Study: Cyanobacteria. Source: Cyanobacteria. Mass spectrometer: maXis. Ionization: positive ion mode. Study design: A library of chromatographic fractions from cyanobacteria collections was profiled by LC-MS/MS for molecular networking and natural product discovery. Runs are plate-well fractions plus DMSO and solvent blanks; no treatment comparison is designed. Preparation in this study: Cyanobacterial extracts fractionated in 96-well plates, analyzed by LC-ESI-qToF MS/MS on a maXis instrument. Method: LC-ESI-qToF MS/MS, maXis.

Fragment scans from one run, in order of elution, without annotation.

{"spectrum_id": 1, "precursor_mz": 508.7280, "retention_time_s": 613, "mz": [107.084, 171.070, 258.049, 285.295, 306.899, 352.225, 442.276, 450.807, 491.410, 506.344], "intensity": [796, 781, 812, 796, 843, 796, 827, 999, 921, 796]}

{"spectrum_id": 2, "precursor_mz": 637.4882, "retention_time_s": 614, "mz": [226.952, 361.234, 362.925, 430.910, 477.237, 478.230, 569.314, 578.291, 579.295, 580.289], "intensity": [397, 187, 221, 480, 223, 349, 235, 999, 238, 225]}

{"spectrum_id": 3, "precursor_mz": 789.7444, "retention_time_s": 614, "mz": [226.951, 313.273, 315.194, 497.312, 533.271, 534.273, 785.533, 786.529, 787.464, 787.566], "intensity": [314, 342, 769, 999, 527, 266, 350, 266, 399, 769]}

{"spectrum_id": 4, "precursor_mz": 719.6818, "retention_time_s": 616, "mz": [183.174, 257.211, 441.246, 442.246, 447.902, 519.291, 520.291, 542.520, 543.511, 716.370], "intensity": [574, 437, 999, 903, 491, 855, 640, 610, 413, 377]}

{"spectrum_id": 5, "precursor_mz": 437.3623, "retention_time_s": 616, "mz": [133.060, 159.004, 159.067, 179.998, 279.154, 280.942, 396.354, 419.352, 434.283, 435.228], "intensity": [594, 782, 999, 666, 651, 680, 622, 767, 941, 608]}

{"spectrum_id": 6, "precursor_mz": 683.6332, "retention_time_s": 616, "mz": [149.104, 385.101, 493.285, 565.275, 575.269, 594.315, 613.345, 643.276, 681.335, 681.407], "intensity": [424, 507, 583, 651, 545, 719, 583, 681, 999, 492]}

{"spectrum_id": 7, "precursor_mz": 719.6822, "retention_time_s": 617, "mz": [183.173, 201.183, 257.210, 309.208, 441.245, 442.250, 447.916, 519.292, 542.511, 705.504], "intensity": [137, 123, 153, 105, 999, 223, 156, 541, 130, 125]}

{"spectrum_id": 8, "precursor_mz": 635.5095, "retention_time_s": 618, "mz": [226.951, 430.911, 460.227, 461.232, 533.255, 561.284, 562.288, 563.298, 564.303, 607.288], "intensity": [124, 136, 103, 237, 155, 999, 630, 345, 201, 132]}

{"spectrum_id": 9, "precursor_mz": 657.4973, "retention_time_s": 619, "mz": [312.227, 456.834, 469.195, 511.259, 539.237, 540.246, 555.234, 582.808, 585.282, 655.389], "intensity": [416, 371, 461, 359, 999, 564, 512, 391, 839, 557]}

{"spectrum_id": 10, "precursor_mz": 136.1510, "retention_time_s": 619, "mz": [94.062, 98.058, 107.071, 108.078, 120.076, 121.088, 122.097, 122.119, 134.094], "intensity": [108, 116, 218, 111, 128, 999, 137, 128, 131]}

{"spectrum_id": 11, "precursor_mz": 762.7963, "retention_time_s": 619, "mz": [252.271, 264.270, 282.279, 283.279, 313.274, 568.531, 569.536, 586.539, 587.540, 605.483], "intensity": [205, 213, 435, 249, 205, 305, 220, 999, 389, 220]}

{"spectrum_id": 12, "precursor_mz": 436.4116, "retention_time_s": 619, "mz": [93.077, 98.066, 146.104, 171.145, 184.884, 245.081, 273.149, 383.356, 434.209, 434.283], "intensity": [760, 802, 675, 675, 999, 872, 647, 647, 704, 957]}
